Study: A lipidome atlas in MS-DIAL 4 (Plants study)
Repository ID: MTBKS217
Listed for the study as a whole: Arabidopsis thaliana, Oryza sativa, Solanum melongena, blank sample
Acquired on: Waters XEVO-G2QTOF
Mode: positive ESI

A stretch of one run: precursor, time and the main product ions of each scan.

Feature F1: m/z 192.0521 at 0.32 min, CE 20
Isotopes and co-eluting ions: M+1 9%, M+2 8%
128.0552, 999 / 119.0527, 561 / 114.0376, 448 / 151.1032, 360 / 128.0450, 316 / 132.0451, 290 / 102.0680, 254 / 124.0791, 254 / 134.0327, 254 / 105.0340, 246 / 150.0385, 237 / 107.0912, 228 / 133.0515, 228 / 145.0335, 219

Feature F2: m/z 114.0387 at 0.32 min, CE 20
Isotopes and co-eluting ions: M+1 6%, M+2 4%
114.0401, 999 / 113.9953, 729

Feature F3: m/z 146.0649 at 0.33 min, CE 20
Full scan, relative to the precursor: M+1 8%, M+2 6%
119.0829, 999

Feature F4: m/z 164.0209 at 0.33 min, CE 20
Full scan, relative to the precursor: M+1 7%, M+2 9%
105.0369, 999 / 105.0431, 959 / 150.0583, 901 / 123.0503, 845 / 104.0479, 352 / 147.1170, 352 / 125.0808, 324 / 108.0764, 296 / 107.0336, 282 / 121.0743, 282 / 121.0843, 282

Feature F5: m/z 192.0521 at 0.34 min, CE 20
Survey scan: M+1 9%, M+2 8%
114.0372, 999 / 133.0723, 837 / 111.0301, 817 / 119.0437, 709 / 128.0565, 599 / 105.0360, 581 / 165.0701, 570 / 119.0583, 526 / 178.0338, 407 / 114.0285, 384 / 114.0441, 325 / 118.0642, 325 / 133.1050, 279 / 107.0416, 267

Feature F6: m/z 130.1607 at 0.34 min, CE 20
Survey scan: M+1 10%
104.0603, 999

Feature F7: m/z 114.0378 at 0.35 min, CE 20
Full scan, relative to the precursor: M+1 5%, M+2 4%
114.0311, 999 / 114.0372, 731

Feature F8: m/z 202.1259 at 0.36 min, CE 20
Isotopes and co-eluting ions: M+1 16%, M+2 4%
106.0706, 999 / 105.0162, 506 / 135.1241, 454 / 118.0699, 428 / 157.0392, 337 / 142.0684, 324 / 174.0793, 311 / 101.0283, 285 / 100.0758, 272 / 131.0728, 272 / 146.0607, 260 / 105.0399, 234 / 117.0340, 234

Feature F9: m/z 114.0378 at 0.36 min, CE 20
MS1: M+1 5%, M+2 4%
114.0383, 999

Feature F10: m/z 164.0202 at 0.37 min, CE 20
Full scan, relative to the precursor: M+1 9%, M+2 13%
105.0342, 999 / 123.0995, 465 / 106.9136, 246

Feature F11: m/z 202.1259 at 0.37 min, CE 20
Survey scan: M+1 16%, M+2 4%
118.0630, 999 / 174.0991, 649 / 109.1017, 612 / 130.0741, 537 / 108.0867, 437 / 121.0687, 437 / 149.0948, 412 / 144.0842, 312 / 146.0603, 275 / 144.0394, 250 / 171.0459, 225

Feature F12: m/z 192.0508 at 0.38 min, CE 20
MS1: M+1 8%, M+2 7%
108.9025, 999 / 109.1089, 800 / 110.0096, 412 / 128.0580, 343 / 118.0700, 309 / 135.1111, 309 / 107.0568, 240 / 114.0435, 206

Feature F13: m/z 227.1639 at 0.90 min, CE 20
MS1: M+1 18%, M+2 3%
145.1020, 999 / 125.0596, 753 / 111.0510, 558 / 108.0867, 260 / 123.0853, 246 / 164.1189, 246 / 105.0642, 234 / 182.1188, 234

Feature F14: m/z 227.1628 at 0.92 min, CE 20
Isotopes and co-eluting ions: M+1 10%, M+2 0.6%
125.0588, 999 / 154.1230, 829 / 126.1024, 213 / 111.0811, 163

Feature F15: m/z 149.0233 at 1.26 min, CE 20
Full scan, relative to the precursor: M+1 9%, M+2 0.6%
149.0232, 999

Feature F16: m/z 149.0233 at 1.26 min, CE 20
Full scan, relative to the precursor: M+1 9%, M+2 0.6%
149.0105, 999 / 149.0235, 593

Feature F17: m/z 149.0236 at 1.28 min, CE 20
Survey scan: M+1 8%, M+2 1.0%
108.9046, 999 / 149.0211, 666

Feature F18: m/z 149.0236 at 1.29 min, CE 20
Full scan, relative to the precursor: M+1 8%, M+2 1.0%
121.0792, 999 / 121.0284, 636

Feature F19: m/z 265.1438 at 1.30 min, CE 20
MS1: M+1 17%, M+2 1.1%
149.0218, 999 / 150.0291, 119 / 121.0282, 85 / 121.0379, 27 / 210.9904, 20

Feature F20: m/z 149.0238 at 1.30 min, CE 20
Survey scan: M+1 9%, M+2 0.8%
121.0284, 999

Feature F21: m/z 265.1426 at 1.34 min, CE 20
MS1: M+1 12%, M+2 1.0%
149.0215, 999 / 121.0300, 207 / 150.0278, 198 / 148.9973, 56 / 121.1099, 31 / 122.0341, 27 / 120.9987, 26 / 151.0237, 26 / 140.0614, 22

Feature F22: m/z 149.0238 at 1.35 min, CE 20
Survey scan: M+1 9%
142.9668, 999 / 149.0237, 624

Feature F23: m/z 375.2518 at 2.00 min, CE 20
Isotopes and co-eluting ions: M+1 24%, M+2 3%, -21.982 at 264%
115.0578, 999 / 145.1087, 824 / 145.0984, 777 / 133.0996, 745 / 235.1106, 698 / 157.1076, 555 / 157.0972, 539 / 103.0518, 523 / 143.0830, 507 / 127.9737, 476 / 206.1034, 428 / 171.0760, 412 / 161.0929, 396 / 119.0872, 349

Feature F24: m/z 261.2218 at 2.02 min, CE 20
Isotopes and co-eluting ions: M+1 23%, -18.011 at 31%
105.0714, 999 / 109.1020, 771 / 149.0720, 719 / 131.0874, 648 / 135.1135, 579 / 215.1832, 543 / 109.0913, 526 / 121.0572, 438 / 107.0772, 421 / 121.1015, 368 / 177.1693, 368 / 209.1023, 368 / 165.0667, 350 / 193.1576, 350

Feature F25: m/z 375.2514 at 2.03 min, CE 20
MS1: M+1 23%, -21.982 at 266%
375.2557, 999 / 119.0828, 294 / 259.9182, 285 / 121.0970, 223 / 186.8751, 223 / 216.8804, 223 / 278.8914, 223 / 175.0778, 196 / 254.1002, 178 / 209.1230, 161

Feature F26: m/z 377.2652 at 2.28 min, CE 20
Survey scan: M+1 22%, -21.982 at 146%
169.1066, 999 / 114.9424, 783 / 363.2466, 513

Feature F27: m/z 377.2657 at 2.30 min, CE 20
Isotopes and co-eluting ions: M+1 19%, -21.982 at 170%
377.2698, 999 / 166.0897, 72 / 224.1167, 60 / 216.9284, 57 / 246.2249, 57

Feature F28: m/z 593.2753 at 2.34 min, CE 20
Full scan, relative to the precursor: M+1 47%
593.2783, 999 / 533.2547, 390 / 534.2598, 128 / 460.2303, 102 / 461.2245, 53 / 505.2319, 51 / 417.2035, 36 / 468.0722, 35 / 433.2333, 30 / 476.2383, 26 / 445.1956, 23 / 435.2526, 22 / 356.4322, 22 / 447.2200, 21

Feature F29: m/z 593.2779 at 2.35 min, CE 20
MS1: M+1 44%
593.2840, 999 / 533.2549, 421 / 462.2521, 141 / 534.2512, 87 / 533.2256, 87 / 461.2293, 75 / 490.2873, 49 / 460.2177, 45 / 445.2129, 43 / 492.2501, 42 / 532.2359, 37 / 489.2738, 34 / 447.2100, 28 / 506.1732, 26

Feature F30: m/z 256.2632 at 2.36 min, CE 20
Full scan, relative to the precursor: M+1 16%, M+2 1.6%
256.2607, 999 / 102.0859, 944 / 114.9439, 381 / 163.1088, 345 / 102.0957, 327 / 114.0416, 327

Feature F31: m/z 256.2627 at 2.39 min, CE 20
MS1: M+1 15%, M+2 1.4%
185.1377, 999 / 116.1091, 630 / 129.0671, 479 / 173.9851, 246

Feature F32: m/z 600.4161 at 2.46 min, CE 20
145.1025, 999 / 159.1180, 870 / 133.1026, 811 / 121.0986, 792 / 157.1019, 782 / 197.1345, 769 / 233.1537, 761 / 171.1151, 722 / 185.1340, 697 / 119.0842, 688 / 209.1325, 687 / 105.0703, 673 / 255.1685, 612 / 221.1535, 585

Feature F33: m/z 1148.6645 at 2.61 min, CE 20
356.1619, 999 / 469.2507, 751 / 1015.6232, 406 / 1071.6775, 385 / 1072.1769, 363 / 980.1131, 322 / 979.6251, 316 / 820.4053, 302 / 273.1267, 279 / 588.2836, 257 / 639.3169, 244 / 1042.4861, 244 / 1128.7405, 240 / 588.3112, 230

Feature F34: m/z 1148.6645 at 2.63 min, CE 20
356.1637, 999 / 469.2513, 642 / 487.2635, 621 / 820.3871, 612 / 588.3050, 517 / 1072.1760, 494 / 1015.6355, 433 / 1071.6660, 400 / 374.1819, 373 / 1016.1277, 329 / 657.3100, 309 / 1143.6724, 302 / 639.3177, 300 / 1015.1121, 294

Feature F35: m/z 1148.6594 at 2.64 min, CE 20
356.1600, 999 / 469.2478, 670 / 820.3867, 598 / 487.2600, 562 / 657.3189, 544 / 588.3047, 444 / 1072.1841, 423 / 1015.6385, 414 / 1015.1341, 397 / 1072.6755, 397 / 374.1732, 373 / 979.6068, 363 / 821.3935, 293 / 1071.6722, 262

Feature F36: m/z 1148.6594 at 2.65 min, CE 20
469.2444, 999 / 356.1721, 549 / 1072.1643, 547 / 1015.1358, 500 / 821.3828, 479 / 369.1928, 475 / 820.3752, 472 / 979.6258, 449 / 1015.6441, 385 / 1010.4984, 381 / 588.2974, 327 / 487.2530, 300 / 1071.7108, 280 / 1016.1509, 254

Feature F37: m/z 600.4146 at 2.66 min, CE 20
107.0866, 999 / 165.0933, 840 / 133.1053, 834 / 209.1348, 796 / 119.0864, 758 / 121.1010, 729 / 131.0919, 729 / 159.1217, 712 / 183.1187, 699 / 157.1048, 686 / 171.1180, 679 / 105.0696, 671 / 584.4200, 650 / 167.1105, 628

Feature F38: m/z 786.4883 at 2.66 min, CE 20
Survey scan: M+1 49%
786.4858, 999 / 613.4462, 555 / 277.1745, 446 / 645.4667, 339 / 277.1872, 333 / 645.4945, 268 / 491.2471, 158 / 614.4441, 140 / 646.4865, 101 / 491.2816, 88 / 754.4677, 81 / 111.0524, 70 / 537.3157, 62 / 535.2812, 57

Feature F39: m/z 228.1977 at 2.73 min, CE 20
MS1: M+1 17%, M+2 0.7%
105.0723, 999 / 128.0589, 375 / 129.0597, 295 / 123.1149, 284 / 148.0844, 284 / 106.9135, 261 / 123.1210, 261 / 113.0571, 204

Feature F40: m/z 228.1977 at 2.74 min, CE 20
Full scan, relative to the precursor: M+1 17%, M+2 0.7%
105.0413, 999 / 109.1069, 953 / 109.1013, 820 / 175.1517, 789 / 110.0795, 710 / 139.1194, 657 / 142.0862, 657 / 150.0368, 657 / 110.1022, 526 / 134.9377, 526 / 152.1191, 526

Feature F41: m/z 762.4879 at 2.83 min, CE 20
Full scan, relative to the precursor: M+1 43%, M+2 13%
277.1795, 999 / 621.4796, 576 / 589.4398, 376 / 589.4706, 181 / 621.4360, 160 / 622.4852, 116 / 137.0556, 94 / 590.4770, 82 / 622.4559, 79 / 351.1976, 73 / 277.2097, 72 / 137.0648, 62 / 730.4908, 57 / 203.1776, 50

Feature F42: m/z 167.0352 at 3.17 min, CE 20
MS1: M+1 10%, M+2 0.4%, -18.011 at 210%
149.0337, 999 / 149.0256, 861 / 150.0303, 428 / 151.0306, 242 / 165.0681, 233 / 149.0168, 223 / 121.0338, 214 / 121.0268, 186

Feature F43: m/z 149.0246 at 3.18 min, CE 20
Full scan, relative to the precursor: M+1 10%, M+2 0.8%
113.5536, 999

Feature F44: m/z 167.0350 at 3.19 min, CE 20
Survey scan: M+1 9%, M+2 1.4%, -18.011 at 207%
121.0311, 999 / 121.4632, 692 / 149.0240, 692

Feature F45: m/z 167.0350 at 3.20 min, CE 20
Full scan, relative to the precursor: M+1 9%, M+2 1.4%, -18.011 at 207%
111.0918, 999 / 149.0272, 294

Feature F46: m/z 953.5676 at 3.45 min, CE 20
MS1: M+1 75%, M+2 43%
629.2230, 999 / 953.5649, 435 / 556.1974, 355 / 630.2128, 322 / 630.2366, 299 / 631.2303, 235 / 557.1939, 215 / 675.2659, 163 / 676.2742, 132 / 558.1967, 103 / 677.2678, 42 / 110.0915, 29 / 569.1970, 22 / 556.1512, 22

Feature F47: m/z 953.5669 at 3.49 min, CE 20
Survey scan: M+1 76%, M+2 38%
629.2208, 999 / 630.2304, 779 / 556.1953, 663 / 953.5626, 580 / 631.2326, 217 / 675.2622, 204 / 557.1898, 144 / 675.2994, 96 / 677.2723, 95 / 676.2466, 93 / 558.1808, 44 / 632.2086, 43 / 676.2792, 38 / 630.5154, 34

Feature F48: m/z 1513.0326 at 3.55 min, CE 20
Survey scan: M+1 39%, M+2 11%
585.4500, 999 / 764.5290, 722 / 586.4537, 538 / 765.5327, 515 / 335.2574, 243 / 307.2263, 210 / 567.4391, 169 / 766.5368, 152 / 587.4581, 114 / 568.4441, 89 / 336.2610, 72 / 233.1897, 57 / 309.2423, 56 / 308.2299, 53

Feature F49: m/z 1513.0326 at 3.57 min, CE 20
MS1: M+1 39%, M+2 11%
585.4518, 999 / 764.5317, 779 / 765.5339, 548 / 586.4551, 534 / 335.2581, 253 / 307.2270, 216 / 567.4424, 171 / 766.5395, 166 / 587.4574, 118 / 568.4439, 75 / 336.2610, 70 / 309.2414, 62 / 233.1916, 62 / 308.2299, 58

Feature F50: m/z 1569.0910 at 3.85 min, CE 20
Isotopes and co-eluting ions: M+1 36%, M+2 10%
613.4828, 999 / 792.5601, 730 / 614.4857, 559 / 793.5627, 517 / 335.2580, 344 / 794.5638, 155 / 595.4690, 153 / 336.2607, 111 / 615.4865, 105 / 337.2707, 98 / 596.4721, 88 / 333.2423, 72 / 261.2220, 53 / 337.2521, 28

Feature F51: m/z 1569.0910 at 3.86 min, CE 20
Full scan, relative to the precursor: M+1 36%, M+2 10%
613.4824, 999 / 792.5618, 807 / 793.5631, 495 / 614.4878, 493 / 335.2580, 347 / 794.5700, 157 / 615.4932, 119 / 337.2732, 85 / 336.2621, 84 / 595.4715, 75 / 596.4794, 57 / 261.2146, 43 / 595.4522, 41 / 795.5745, 38

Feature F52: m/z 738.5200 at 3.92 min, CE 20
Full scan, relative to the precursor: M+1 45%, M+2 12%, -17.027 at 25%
549.4866, 999 / 550.4926, 446 / 597.4846, 130 / 551.4941, 55 / 598.4968, 51 / 239.2330, 28 / 111.1172, 20

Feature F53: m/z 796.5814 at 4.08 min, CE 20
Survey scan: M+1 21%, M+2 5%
337.2725, 999 / 616.5016, 842 / 335.2604, 602 / 336.2586, 599 / 338.2768, 470 / 598.4623, 392 / 617.4974, 315 / 598.5044, 293 / 615.5021, 269 / 339.3040, 209 / 615.4785, 209 / 261.2234, 191 / 262.2216, 181 / 599.4964, 167

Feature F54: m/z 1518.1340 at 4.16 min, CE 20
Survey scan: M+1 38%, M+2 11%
1518.1333, 999 / 1516.1248, 961 / 758.5656, 234 / 184.0731, 191 / 759.5690, 148 / 760.5750, 34

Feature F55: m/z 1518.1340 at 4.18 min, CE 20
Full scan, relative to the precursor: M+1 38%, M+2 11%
1518.1350, 999 / 1516.1283, 910 / 758.5610, 289 / 184.0742, 245 / 759.5762, 152 / 760.5784, 36

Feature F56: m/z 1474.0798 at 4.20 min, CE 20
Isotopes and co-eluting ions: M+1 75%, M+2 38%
758.5651, 999 / 759.5721, 382 / 184.0729, 128 / 1474.0770, 117 / 760.5663, 51 / 758.4779, 20

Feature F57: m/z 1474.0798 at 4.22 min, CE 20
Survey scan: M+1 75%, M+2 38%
758.5677, 999 / 759.5733, 394 / 1474.0868, 275 / 184.0742, 116 / 756.5566, 26 / 760.5718, 25 / 785.6002, 24

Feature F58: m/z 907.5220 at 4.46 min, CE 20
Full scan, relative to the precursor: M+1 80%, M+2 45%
569.2030, 999 / 629.2226, 769 / 570.2054, 525 / 630.2261, 418 / 597.1979, 297 / 907.5210, 295 / 571.2023, 240 / 631.2247, 183 / 628.2153, 180 / 598.2012, 161 / 541.2065, 97 / 599.2037, 63 / 601.2302, 46 / 542.2087, 41

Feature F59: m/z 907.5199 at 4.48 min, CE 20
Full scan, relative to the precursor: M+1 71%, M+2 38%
569.2016, 999 / 629.2227, 763 / 570.2045, 462 / 630.2242, 400 / 597.1967, 297 / 907.5197, 265 / 571.2028, 211 / 631.2239, 180 / 628.2166, 169 / 598.2003, 156 / 541.2065, 81 / 599.1991, 70 / 601.2283, 53 / 542.2098, 37

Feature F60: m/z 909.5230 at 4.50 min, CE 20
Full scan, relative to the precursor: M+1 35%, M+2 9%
570.2043, 999 / 569.2015, 893 / 630.2228, 811 / 629.2210, 688 / 571.2030, 547 / 631.2234, 425 / 598.1987, 339 / 909.5217, 257 / 597.1971, 254 / 599.1985, 168 / 572.2043, 165 / 632.2246, 135 / 907.5174, 132 / 628.2169, 130

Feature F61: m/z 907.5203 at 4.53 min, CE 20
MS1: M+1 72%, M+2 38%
569.2014, 999 / 629.2220, 776 / 570.2048, 508 / 630.2256, 428 / 907.5200, 325 / 597.1953, 320 / 571.2047, 208 / 628.2157, 195 / 631.2242, 181 / 598.1983, 156 / 541.2073, 80 / 599.1971, 73 / 601.2304, 51 / 542.2092, 44

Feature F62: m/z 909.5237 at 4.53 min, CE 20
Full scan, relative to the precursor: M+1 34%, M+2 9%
570.2059, 999 / 569.2036, 900 / 630.2259, 820 / 629.2238, 690 / 571.2047, 552 / 631.2250, 437 / 598.2006, 309 / 597.1977, 287 / 909.5240, 263 / 599.2010, 171 / 572.2048, 165 / 632.2231, 148 / 628.2168, 145 / 907.5261, 130

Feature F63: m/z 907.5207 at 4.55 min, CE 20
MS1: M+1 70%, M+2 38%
569.2018, 999 / 629.2224, 774 / 570.2054, 469 / 630.2254, 389 / 907.5206, 331 / 597.1967, 325 / 571.2028, 224 / 628.2137, 205 / 631.2249, 186 / 598.1990, 143 / 541.2068, 83 / 599.1985, 65 / 601.2271, 50 / 542.2105, 36

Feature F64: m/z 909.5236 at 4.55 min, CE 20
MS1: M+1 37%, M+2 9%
570.2049, 999 / 569.2021, 832 / 630.2244, 751 / 629.2219, 653 / 571.2033, 530 / 631.2248, 424 / 598.1987, 315 / 909.5260, 287 / 597.1986, 244 / 599.2000, 159 / 572.2064, 147 / 628.2144, 135 / 632.2272, 129 / 907.5229, 117

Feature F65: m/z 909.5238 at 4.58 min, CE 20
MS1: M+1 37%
570.2031, 999 / 569.2046, 736 / 630.2264, 671 / 629.2199, 622 / 631.2256, 435 / 571.2011, 390 / 597.1934, 375 / 598.2014, 303 / 909.5242, 244 / 599.1953, 190 / 907.5177, 125 / 572.2026, 115 / 632.2391, 88 / 628.2045, 69

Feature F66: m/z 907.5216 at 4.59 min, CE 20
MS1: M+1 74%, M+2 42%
569.2014, 999 / 629.2258, 691 / 570.1994, 535 / 630.2247, 411 / 907.5236, 337 / 571.2023, 242 / 628.2162, 222 / 597.2009, 215 / 631.2272, 184 / 541.1921, 114 / 598.2098, 73 / 597.1701, 64 / 600.2098, 62 / 601.2287, 56

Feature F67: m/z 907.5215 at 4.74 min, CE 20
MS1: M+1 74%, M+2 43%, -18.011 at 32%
629.2225, 999 / 569.2034, 754 / 628.2155, 542 / 630.2243, 474 / 570.2059, 422 / 631.2257, 221 / 571.2063, 202 / 907.5258, 166 / 541.2012, 112 / 601.2375, 111 / 879.5300, 82 / 880.5322, 77 / 819.5056, 57 / 542.2122, 55

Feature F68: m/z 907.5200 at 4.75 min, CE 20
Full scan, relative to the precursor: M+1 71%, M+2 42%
629.2225, 999 / 569.2023, 773 / 630.2231, 545 / 628.2144, 492 / 570.2050, 401 / 631.2222, 223 / 907.5187, 212 / 541.2060, 153 / 571.2020, 132 / 601.2248, 123 / 879.5273, 86 / 542.2053, 78 / 880.5268, 67 / 819.5015, 62

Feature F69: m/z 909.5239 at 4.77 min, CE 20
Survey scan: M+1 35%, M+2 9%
629.2212, 999 / 630.2254, 965 / 570.2061, 738 / 569.2057, 623 / 631.2287, 579 / 571.2054, 448 / 628.2159, 311 / 909.5320, 157 / 541.2095, 147 / 602.2313, 124 / 601.2332, 122 / 542.2134, 110 / 632.2319, 110 / 880.5398, 109

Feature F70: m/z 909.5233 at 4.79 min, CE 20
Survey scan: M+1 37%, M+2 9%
630.2250, 999 / 629.2210, 850 / 569.2036, 619 / 570.2058, 607 / 631.2258, 436 / 571.2059, 291 / 628.2139, 259 / 542.2161, 122 / 909.5294, 118 / 632.2296, 114 / 541.2103, 104 / 601.2262, 98 / 602.2298, 87 / 907.5312, 77

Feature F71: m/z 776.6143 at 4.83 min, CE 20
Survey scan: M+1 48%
664.6258, 999 / 665.6207, 539 / 184.0750, 378 / 664.6045, 373 / 665.6614, 308 / 666.6062, 161 / 669.2333, 102 / 280.2672, 90 / 667.6523, 72 / 666.6469, 67 / 123.1148, 57 / 263.2173, 55 / 109.1081, 46 / 540.2811, 44

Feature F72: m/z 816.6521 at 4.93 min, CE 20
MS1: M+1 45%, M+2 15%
654.5995, 999 / 655.6058, 604 / 637.5723, 582 / 636.6335, 443 / 184.0756, 393 / 637.6041, 327 / 618.5830, 316 / 280.2695, 289 / 262.2532, 262 / 636.5959, 259 / 636.5725, 230 / 218.1637, 190 / 298.2679, 181 / 184.0642, 117

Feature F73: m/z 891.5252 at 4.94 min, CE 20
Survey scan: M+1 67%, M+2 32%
615.2427, 999 / 555.2233, 753 / 614.2349, 569 / 556.2224, 381 / 616.2444, 364 / 891.5283, 362 / 557.2305, 216 / 617.2416, 179 / 583.2217, 168 / 481.1891, 92 / 582.2064, 83 / 584.2247, 72 / 585.2187, 42 / 582.2350, 33

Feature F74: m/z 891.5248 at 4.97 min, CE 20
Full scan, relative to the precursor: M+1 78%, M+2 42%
615.2429, 999 / 555.2256, 935 / 614.2369, 814 / 616.2429, 593 / 891.5257, 516 / 556.2253, 462 / 617.2506, 185 / 583.2148, 179 / 557.2282, 156 / 481.1820, 101 / 584.2203, 87 / 803.5146, 33 / 587.2297, 31 / 482.1862, 27

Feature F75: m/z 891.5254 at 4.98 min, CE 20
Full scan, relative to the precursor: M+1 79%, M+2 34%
615.2451, 999 / 555.2258, 903 / 614.2361, 756 / 616.2410, 522 / 556.2228, 436 / 891.5231, 384 / 617.2484, 210 / 557.2186, 169 / 583.2089, 153 / 584.2243, 137 / 557.2357, 108 / 585.2278, 54 / 831.5039, 44 / 831.4756, 44

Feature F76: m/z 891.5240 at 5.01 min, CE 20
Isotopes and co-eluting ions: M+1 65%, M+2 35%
614.2374, 999 / 615.2451, 934 / 555.2234, 840 / 616.2354, 609 / 891.5253, 443 / 556.2180, 164 / 557.2303, 158 / 584.2122, 132 / 617.2529, 131 / 556.2466, 120 / 583.2044, 107 / 481.1909, 93 / 482.2011, 82 / 584.2413, 75

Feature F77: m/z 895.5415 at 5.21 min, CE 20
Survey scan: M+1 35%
556.2241, 999 / 616.2424, 815 / 615.2398, 722 / 555.2234, 716 / 557.2240, 539 / 617.2442, 424 / 895.5372, 338 / 614.2370, 210 / 584.2206, 208 / 558.2238, 147 / 583.2212, 126 / 585.2175, 123 / 618.2477, 122 / 893.5396, 104

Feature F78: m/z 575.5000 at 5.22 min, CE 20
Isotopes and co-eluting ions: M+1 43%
123.1058, 999 / 185.0738, 700 / 135.1199, 412 / 149.1297, 299 / 181.1577, 268 / 121.1024, 216 / 240.2416, 216 / 134.1082, 206 / 398.3286, 206 / 167.2175, 196 / 124.1263, 185 / 239.2328, 185 / 342.7104, 185

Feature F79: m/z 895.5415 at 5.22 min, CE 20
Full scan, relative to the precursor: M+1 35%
556.2254, 999 / 616.2438, 837 / 555.2231, 765 / 615.2401, 726 / 557.2245, 568 / 617.2437, 452 / 895.5421, 379 / 584.2184, 254 / 614.2356, 212 / 583.2167, 169 / 558.2244, 164 / 585.2174, 135 / 618.2454, 127 / 893.5384, 120

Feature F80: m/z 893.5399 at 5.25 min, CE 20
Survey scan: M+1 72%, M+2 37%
555.2236, 999 / 615.2443, 863 / 556.2269, 470 / 893.5432, 427 / 616.2469, 421 / 614.2380, 378 / 583.2192, 217 / 557.2263, 213 / 617.2462, 169 / 584.2216, 118 / 585.2217, 49 / 481.1881, 31 / 582.2128, 31 / 558.2295, 29

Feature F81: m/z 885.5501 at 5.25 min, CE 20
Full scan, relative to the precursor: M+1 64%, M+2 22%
885.5432, 999 / 607.2519, 733 / 547.2374, 730 / 608.2548, 268 / 548.2492, 191 / 548.2312, 105 / 579.2603, 87 / 857.5666, 78 / 547.1685, 72 / 609.2722, 70 / 606.2635, 63 / 606.2308, 54 / 858.5459, 44 / 629.2373, 41

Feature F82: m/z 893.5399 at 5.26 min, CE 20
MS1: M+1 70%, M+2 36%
555.2220, 999 / 615.2429, 881 / 556.2250, 493 / 616.2445, 441 / 893.5399, 436 / 614.2361, 419 / 583.2178, 235 / 557.2239, 214 / 617.2439, 177 / 584.2207, 113 / 585.2189, 52 / 481.1841, 37 / 558.2254, 31 / 833.5193, 29

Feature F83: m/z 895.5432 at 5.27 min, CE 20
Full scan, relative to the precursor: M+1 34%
556.2244, 999 / 616.2440, 909 / 615.2404, 767 / 555.2214, 732 / 557.2235, 537 / 617.2421, 452 / 895.5403, 375 / 584.2180, 255 / 614.2343, 220 / 583.2151, 192 / 558.2255, 150 / 893.5400, 128 / 618.2458, 128 / 585.2177, 120

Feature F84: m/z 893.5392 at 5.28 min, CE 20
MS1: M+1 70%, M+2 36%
555.2233, 999 / 615.2427, 937 / 556.2263, 496 / 616.2445, 463 / 893.5398, 447 / 614.2365, 445 / 583.2172, 232 / 557.2250, 217 / 617.2434, 176 / 584.2203, 116 / 585.2183, 50 / 481.1859, 41 / 582.2086, 31 / 833.5184, 26

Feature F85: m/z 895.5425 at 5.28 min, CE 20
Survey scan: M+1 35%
556.2256, 999 / 616.2444, 923 / 615.2420, 796 / 555.2227, 750 / 557.2248, 513 / 617.2434, 450 / 895.5441, 374 / 614.2369, 229 / 584.2182, 226 / 583.2155, 171 / 558.2256, 159 / 585.2180, 134 / 618.2461, 131 / 893.5410, 123

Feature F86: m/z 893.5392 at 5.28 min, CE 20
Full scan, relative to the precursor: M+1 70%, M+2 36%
555.2227, 999 / 615.2419, 930 / 556.2247, 491 / 614.2360, 476 / 616.2441, 475 / 893.5392, 463 / 583.2169, 224 / 557.2243, 214 / 617.2443, 174 / 584.2202, 124 / 585.2199, 49 / 481.1860, 43 / 582.2087, 33 / 833.5155, 30

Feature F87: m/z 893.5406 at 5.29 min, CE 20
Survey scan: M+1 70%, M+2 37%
555.2225, 999 / 615.2422, 912 / 556.2252, 502 / 614.2362, 462 / 616.2442, 460 / 893.5391, 442 / 583.2174, 241 / 557.2243, 216 / 617.2432, 175 / 584.2202, 119 / 585.2181, 51 / 481.1859, 42 / 558.2278, 33 / 582.2101, 28

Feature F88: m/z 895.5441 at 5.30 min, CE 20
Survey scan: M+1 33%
556.2249, 999 / 616.2448, 934 / 615.2412, 836 / 555.2228, 781 / 557.2252, 541 / 617.2442, 462 / 895.5447, 385 / 584.2200, 250 / 614.2360, 222 / 583.2166, 185 / 558.2258, 174 / 585.2203, 139 / 618.2474, 138 / 893.5403, 123

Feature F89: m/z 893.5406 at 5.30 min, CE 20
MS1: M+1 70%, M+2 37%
555.2230, 999 / 615.2421, 921 / 556.2255, 498 / 616.2441, 485 / 614.2358, 475 / 893.5389, 473 / 557.2259, 227 / 583.2180, 223 / 617.2433, 180 / 584.2195, 118 / 585.2209, 55 / 481.1874, 41 / 582.2099, 34 / 558.2259, 31

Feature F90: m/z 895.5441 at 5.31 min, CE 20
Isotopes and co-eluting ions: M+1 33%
556.2253, 999 / 616.2444, 920 / 615.2410, 838 / 555.2224, 765 / 557.2250, 551 / 617.2435, 479 / 895.5444, 382 / 614.2363, 240 / 584.2195, 227 / 583.2166, 172 / 558.2252, 166 / 585.2188, 138 / 893.5410, 135 / 618.2439, 127

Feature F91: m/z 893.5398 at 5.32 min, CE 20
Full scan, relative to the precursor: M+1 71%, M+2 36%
555.2216, 999 / 615.2421, 895 / 556.2248, 503 / 616.2433, 464 / 893.5396, 463 / 614.2352, 450 / 583.2174, 221 / 557.2231, 221 / 617.2420, 173 / 584.2192, 114 / 585.2193, 53 / 481.1872, 41 / 582.2086, 34 / 558.2272, 32
